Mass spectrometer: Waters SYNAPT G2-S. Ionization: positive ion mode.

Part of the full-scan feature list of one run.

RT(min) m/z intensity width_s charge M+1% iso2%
5.19 242.158 3.7e2 10 - - -
5.21 610.182 5.3e2 27 - - -
5.21 203.931 3.4e2 10 - - -
5.23 163.968 7.0e2 6 - - -
5.23 364.903 6.9e2 5 - - -
5.24 162.055 1.4e3 4 - - -
5.24 198.087 7.7e2 12 - - -
5.24 705.379 7.6e2 6 1 34 -
5.24 165.054 7.4e2 4 - - -
5.24 376.041 6.7e2 5 - - -
5.24 204.134 6.6e2 10 - - -
5.26 684.201 1.4e3 14 - - -
5.26 110.071 5.0e2 12 - - -
5.28 185.959 8.9e2 5 - - -
5.28 263.074 4.1e2 6 - - -
5.30 120.966 1.6e3 6 - - -
5.30 508.988 1.3e3 6 - - -
5.30 242.051 1.2e3 6 - - -
5.30 685.961 1.0e3 4 - - -
5.30 220.068 3.7e2 5 - - -
5.31 554.969 1.5e3 8 - - -
5.31 719.473 1.0e3 5 - - -
5.31 590.990 9.5e2 6 - - -
5.31 836.998 9.1e2 5 - - -
5.31 366.973 9.0e2 5 - - -
5.31 672.995 7.9e2 6 - - -
5.31 695.005 7.6e2 4 - - -
5.31 490.960 7.5e2 10 - - -
5.31 812.956 6.5e2 8 - - -
5.31 244.953 5.5e2 10 - - -
5.31 426.985 4.2e2 9 - - -
5.33 690.989 1.3e3 8 - - -
5.33 813.996 1.2e3 8 2 66 -
5.33 736.964 1.2e3 9 - - -
5.33 678.474 1.1e3 11 2 66 -
5.33 760.476 1.1e3 8 2 84 -
5.33 654.959 1.0e3 5 - - -
5.33 842.479 9.0e2 5 - - -
5.33 754.997 8.8e2 6 - - -
5.33 837.033 7.3e2 4 - - -
